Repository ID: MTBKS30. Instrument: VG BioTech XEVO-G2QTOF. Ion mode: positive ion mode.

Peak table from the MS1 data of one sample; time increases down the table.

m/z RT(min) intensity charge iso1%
356.099 3.21 7.1e2 - -
422.137 3.21 4.6e2 1 24
641.168 3.22 4.9e2 - -
177.054 3.22 6.8e2 - -
595.254 3.22 1.1e3 1 32
229.155 3.22 8.9e2 - -
471.239 3.23 6.4e2 - -
158.961 3.23 1.2e3 - -
180.108 3.23 7.3e2 - -
356.105 3.24 5.7e2 - -
130.965 3.24 4.4e2 - -
387.198 3.24 1.0e3 - -
473.253 3.24 7.9e2 - -
310.161 3.24 5.2e2 - -
473.236 3.24 6.4e2 - -
387.202 3.25 8.4e2 - -
595.248 3.25 4.6e2 - -
251.142 3.26 5.0e2 - -
387.212 3.26 5.7e2 - -
387.191 3.26 5.5e2 - -
241.066 3.26 4.9e2 - -
145.056 3.26 4.5e2 - -
97.029 3.26 6.0e2 - -
427.143 3.27 6.2e2 - -
205.091 3.27 4.7e2 - -
403.162 3.27 4.6e2 - -
217.155 3.27 7.4e2 - -
457.082 3.27 7.1e2 1 49
127.038 3.27 6.1e2 - -
241.073 3.27 6.1e2 - -
473.244 3.27 6.0e2 - -
594.202 3.27 5.2e2 - -
133.049 3.27 4.5e2 - -
115.037 3.27 4.9e2 - -
456.066 3.27 1.1e3 - -
145.049 3.27 7.8e2 - -
421.202 3.27 7.1e2 - -
265.088 3.27 5.1e2 - -
594.249 3.28 6.6e2 - -
163.062 3.28 4.8e2 - -
387.195 3.28 8.8e2 1 18
219.103 3.28 5.6e2 - -
594.192 3.28 4.6e2 1 46
457.072 3.28 6.2e2 - -
471.233 3.28 1.2e3 - -
355.093 3.28 1.0e3 - -
326.138 3.28 6.0e2 - -
443.113 3.28 4.9e2 - -
259.082 3.28 9.0e2 - -
449.230 3.28 5.0e2 - -
205.085 3.29 6.2e2 - -
442.118 3.29 5.5e2 1 39
195.064 3.29 5.2e2 - -
251.144 3.29 4.6e2 - -
471.242 3.29 1.1e3 - -
206.084 3.29 4.5e2 - -
595.184 3.29 1.3e3 - -
177.057 3.29 8.4e2 - -
423.187 3.29 4.4e2 - -
251.139 3.30 6.3e2 - -
182.081 3.30 1.0e3 - -
273.180 3.30 7.8e2 - -
423.178 3.30 7.1e2 - -
597.174 3.30 4.3e2 - -
289.089 3.31 6.6e2 - -
206.081 3.31 6.2e2 - -
594.263 3.31 5.3e2 - -
308.196 3.31 5.0e2 - -
441.116 3.32 5.3e2 - -
193.085 3.32 5.2e2 - -
472.249 3.32 6.2e2 1 26
290.088 3.32 4.9e2 - -
110.020 3.32 4.8e2 - -
709.198 3.32 4.5e2 - -
344.147 3.32 4.3e2 - -
594.253 3.32 5.9e2 1 40
359.172 3.32 5.3e2 - -
131.049 3.32 4.7e2 - -
161.061 3.33 4.8e2 - -
161.057 3.33 5.0e2 - -
130.967 3.33 4.4e2 - -
245.095 3.33 5.3e2 - -
355.112 3.33 7.1e2 - -
195.066 3.34 1.2e3 - -
694.218 3.34 1.2e3 - -
291.174 3.34 5.0e2 - -
594.258 3.34 4.8e2 - -
195.063 3.35 1.1e3 - -
208.069 3.35 7.6e2 - -
427.141 3.35 5.9e2 - -
197.117 3.36 1.3e3 - -
476.193 3.36 7.0e2 - -
471.244 3.36 5.4e2 - -
208.064 3.36 5.0e2 - -
199.131 3.36 4.8e2 - -
427.137 3.36 6.8e2 - -
191.109 3.36 9.2e2 - -
173.132 3.36 6.9e2 - -
179.108 3.36 5.8e2 - -
245.090 3.36 5.8e2 - -
191.143 3.36 5.6e2 - -
308.095 3.36 1.0e3 - -
212.164 3.37 7.6e2 - -
175.148 3.37 1.2e3 - -
167.106 3.37 5.3e2 - -
191.105 3.37 6.3e2 1 24
427.128 3.37 4.4e2 - -
394.059 3.38 5.6e2 - -
356.103 3.38 8.7e2 - -
212.167 3.38 7.5e2 - -
661.191 3.38 5.3e2 - -
595.164 3.38 4.4e2 - -
492.155 3.38 5.9e2 - -
207.137 3.38 5.0e2 - -
261.088 3.38 1.2e3 - -
578.264 3.39 1.2e3 - -
398.150 3.39 7.2e2 - -
212.164 3.39 7.1e2 - -
177.056 3.39 5.1e2 - -
145.028 3.39 6.2e2 - -
559.615 3.39 6.0e2 2 86
661.183 3.39 5.7e2 - -
472.231 3.39 5.0e2 - -
492.167 3.39 4.5e2 - -
400.160 3.39 1.3e3 - -
762.101 3.39 7.0e2 - -
763.106 3.39 6.4e2 - -
559.103 3.39 8.5e2 - -
398.146 3.40 1.3e3 1 29
370.111 3.40 1.1e3 - -
175.060 3.40 7.6e2 - -
659.175 3.40 6.0e2 - -
559.110 3.40 9.4e2 - -
111.044 3.40 4.3e2 - -
449.041 3.40 1.3e3 1 25
180.037 3.40 8.1e2 - -
303.104 3.40 7.9e2 - -
139.038 3.40 6.1e2 - -
372.137 3.40 4.9e2 - -
551.124 3.40 4.5e2 - -
354.094 3.40 1.1e3 - -
251.137 3.40 5.0e2 - -
492.152 3.40 1.2e3 - -
157.049 3.40 7.8e2 - -
394.067 3.40 7.0e2 - -
559.609 3.40 5.2e2 - -
261.088 3.41 5.2e2 - -
165.049 3.41 5.0e2 - -
559.116 3.41 6.5e2 - -
175.056 3.41 5.7e2 - -
492.138 3.41 5.1e2 - -
760.101 3.41 6.6e2 - -
200.130 3.41 4.7e2 - -
177.055 3.42 1.3e3 - -
139.039 3.42 4.4e2 - -
762.109 3.42 4.9e2 - -
506.198 3.43 6.1e2 - -
449.036 3.44 6.6e2 - -
385.119 3.44 6.4e2 - -
179.068 3.44 4.6e2 - -
369.192 3.44 6.8e2 - -
211.131 3.44 4.6e2 - -
341.137 3.45 8.2e2 - -
353.079 3.45 6.0e2 - -
430.229 3.45 5.2e2 - -
563.219 3.45 5.2e2 - -
471.242 3.45 4.7e2 - -
251.140 3.45 4.3e2 - -
123.116 3.46 6.7e2 - -
440.114 3.46 5.8e2 - -
451.155 3.46 4.6e2 - -
330.170 3.46 4.9e2 - -
123.119 3.46 5.2e2 - -
162.135 3.46 5.1e2 - -
563.209 3.46 4.5e2 - -
119.085 3.46 1.1e3 - -
171.117 3.46 4.5e2 - -
151.148 3.47 1.1e3 - -
430.232 3.47 7.7e2 - -
773.378 3.47 7.4e2 - -
145.102 3.47 4.7e2 - -
826.307 3.47 4.7e2 - -
147.081 3.47 4.3e2 - -
113.060 3.47 1.1e3 - -
440.111 3.47 7.4e2 - -
164.037 3.47 4.6e2 - -
95.085 3.47 1.3e3 1 13
211.134 3.47 1.1e3 - -
137.096 3.47 5.9e2 - -
607.262 3.47 4.6e2 2 63
480.147 3.47 4.4e2 - -
165.127 3.48 1.3e3 - -
611.161 3.48 1.1e3 - -
165.091 3.48 5.3e2 - -
430.241 3.48 4.6e2 - -
151.076 3.48 7.2e2 - -
85.065 3.48 6.6e2 - -
430.225 3.48 6.4e2 - -
123.080 3.48 1.4e3 - -
421.141 3.48 6.6e2 - -
773.386 3.48 1.0e3 - -
369.200 3.48 8.4e2 - -
668.247 3.48 5.6e2 - -
121.101 3.48 5.4e2 - -
774.401 3.48 5.6e2 - -
191.144 3.48 5.4e2 - -
164.113 3.49 4.8e2 - -
227.159 3.49 4.3e2 - -
595.168 3.49 1.4e3 - -
211.132 3.49 7.3e2 - -
426.159 3.49 5.7e2 - -
400.219 3.49 5.4e2 - -
107.086 3.49 4.6e2 - -
130.050 3.50 7.7e2 - -
421.150 3.50 6.9e2 - -
164.041 3.50 4.8e2 - -
611.166 3.50 6.6e2 - -
190.128 3.50 5.8e2 - -
177.054 3.50 4.9e2 - -
388.203 3.50 6.7e2 - -
426.166 3.50 6.5e2 - -
145.049 3.50 5.2e2 - -
499.198 3.51 5.3e2 - -
233.085 3.51 1.0e3 - -
459.201 3.51 7.2e2 - -
371.135 3.51 7.1e2 - -
463.148 3.51 1.2e3 - -
669.233 3.51 6.7e2 1 43
325.116 3.51 6.5e2 - -
463.165 3.51 1.2e3 - -
470.234 3.52 6.7e2 - -
211.135 3.52 4.5e2 - -
479.121 3.52 4.6e2 - -
387.197 3.52 8.5e2 - -
135.118 3.52 5.2e2 - -
339.108 3.52 1.2e3 - -
442.228 3.52 1.1e3 1 24
233.082 3.52 6.1e2 - -
459.209 3.52 4.8e2 - -
371.150 3.52 7.0e2 - -
670.248 3.52 4.8e2 - -
1220.426 3.52 4.7e2 1 40
355.103 3.53 9.3e2 - -
293.101 3.54 7.9e2 - -
216.124 3.54 4.3e2 - -
158.960 3.54 8.2e2 - -
198.121 3.54 5.0e2 - -
293.108 3.55 5.4e2 - -
668.230 3.55 5.5e2 - -
470.238 3.56 6.0e2 - -
355.106 3.56 5.3e2 - -
173.130 3.56 5.8e2 - -
130.966 3.56 5.2e2 - -
627.185 3.56 4.6e2 - -
189.129 3.56 6.3e2 - -
251.138 3.56 4.5e2 - -
595.176 3.56 5.6e2 - -
207.066 3.56 9.7e2 1 16
191.143 3.56 5.0e2 - -
337.093 3.57 8.7e2 - -
293.101 3.57 6.0e2 - -
636.228 3.58 5.4e2 - -
241.166 3.58 8.1e2 - -
225.152 3.58 4.6e2 - -
636.240 3.58 5.8e2 - -
225.147 3.58 5.1e2 - -
164.043 3.58 5.0e2 - -
197.113 3.58 5.0e2 - -
251.133 3.58 5.5e2 - -
207.065 3.59 1.3e3 - -
781.227 3.59 4.5e2 - -
402.160 3.59 1.2e3 - -
504.266 3.59 4.5e2 - -
355.101 3.60 6.2e2 - -
666.213 3.60 6.3e2 - -
760.294 3.60 4.5e2 - -
251.137 3.60 4.5e2 - -
351.106 3.60 1.1e3 1 24
235.097 3.60 9.1e2 - -
110.020 3.60 4.8e2 - -
155.106 3.60 6.8e2 - -
271.066 3.61 4.3e2 - -
419.173 3.61 6.5e2 - -
781.236 3.61 6.3e2 1 31
383.144 3.61 5.9e2 - -
173.058 3.61 5.3e2 - -
191.143 3.61 5.0e2 - -
606.271 3.61 7.7e2 - -
383.150 3.61 5.9e2 - -
289.081 3.61 1.1e3 - -
224.165 3.61 4.7e2 - -
725.249 3.62 4.8e2 1 34
373.128 3.62 4.5e2 - -
225.148 3.62 6.4e2 - -
209.153 3.62 5.5e2 - -
130.966 3.62 4.7e2 - -
463.154 3.62 4.6e2 - -
624.268 3.63 6.9e2 - -
360.109 3.63 4.3e2 - -
191.142 3.63 6.1e2 - -
781.225 3.63 4.7e2 1 33
648.202 3.64 5.5e2 - -
289.075 3.64 5.2e2 - -
251.138 3.65 5.9e2 - -
649.217 3.67 5.0e2 - -
158.961 3.67 1.3e3 - -
636.259 3.67 1.1e3 - -
648.228 3.67 9.5e2 - -
667.253 3.67 5.6e2 - -
637.236 3.67 4.4e2 - -
391.079 3.67 1.3e3 1 18
932.246 3.67 8.7e2 - -
183.137 3.67 6.3e2 - -
373.071 3.68 7.1e2 1 12
178.055 3.68 5.0e2 - -
135.117 3.68 4.4e2 - -
606.268 3.68 5.3e2 - -
624.299 3.68 9.1e2 - -
648.200 3.68 6.3e2 - -
355.102 3.68 5.9e2 - -
178.057 3.68 7.5e2 - -
624.276 3.69 1.1e3 - -
667.233 3.69 7.5e2 - -
932.250 3.69 6.4e2 1 50
370.126 3.69 4.7e2 - -
625.161 3.69 1.1e3 - -
251.137 3.69 4.8e2 - -
209.150 3.69 6.2e2 - -
111.020 3.69 4.8e2 - -
158.957 3.69 4.7e2 - -
110.021 3.70 4.6e2 - -
391.088 3.70 4.4e2 - -
183.137 3.70 5.8e2 - -
455.139 3.70 4.4e2 - -
293.102 3.70 4.3e2 - -
665.199 3.70 1.3e3 - -
209.154 3.70 7.8e2 - -
225.147 3.70 7.4e2 - -
202.123 3.71 1.3e3 - -
932.236 3.71 6.0e2 - -
636.228 3.71 5.0e2 - -
588.266 3.71 4.6e2 - -
694.226 3.71 6.5e2 - -
432.260 3.71 7.0e2 - -
625.287 3.71 4.4e2 - -
130.966 3.71 5.3e2 - -
387.201 3.72 9.9e2 - -
519.196 3.72 6.4e2 - -
425.157 3.72 1.1e3 - -
225.150 3.72 5.5e2 - -
665.232 3.72 5.5e2 - -
240.161 3.72 5.0e2 - -
242.176 3.73 1.3e3 - -
369.128 3.73 6.2e2 - -
932.250 3.73 5.6e2 - -
189.128 3.73 1.3e3 - -
225.149 3.73 5.0e2 - -
369.118 3.73 7.1e2 - -
147.118 3.73 4.8e2 - -
917.235 3.73 4.7e2 - -
213.071 3.73 4.4e2 - -
195.138 3.73 4.4e2 - -
213.079 3.73 5.2e2 - -
705.236 3.74 1.2e3 - -
425.164 3.74 6.2e2 - -
624.304 3.74 5.0e2 - -
648.211 3.74 5.2e2 - -
705.246 3.74 8.1e2 1 49
391.073 3.74 1.0e3 - -
213.076 3.74 6.1e2 - -
209.116 3.74 5.4e2 - -
934.243 3.74 4.4e2 - -
624.273 3.75 8.0e2 - -
425.154 3.75 6.0e2 - -
517.132 3.75 5.6e2 - -
391.086 3.75 5.5e2 - -
933.265 3.75 1.4e3 1 53
664.183 3.75 5.4e2 - -
401.159 3.75 5.1e2 - -
636.240 3.75 7.7e2 1 41
209.154 3.75 5.4e2 - -
251.138 3.75 4.5e2 - -
225.174 3.75 8.4e2 - -
207.061 3.75 5.9e2 - -
163.060 3.76 5.9e2 - -
209.151 3.76 4.6e2 - -
549.252 3.76 6.9e2 - -
933.280 3.76 6.6e2 - -
523.194 3.76 4.8e2 - -
414.165 3.76 5.3e2 - -
434.147 3.76 1.1e3 - -
417.190 3.76 4.4e2 - -
163.057 3.77 8.1e2 - -
435.148 3.77 6.8e2 - -
630.194 3.77 6.6e2 - -
413.232 3.77 5.8e2 - -
1030.448 3.77 4.5e2 - -
501.082 3.77 4.3e2 - -
517.134 3.77 8.1e2 - -
387.199 3.77 5.4e2 - -
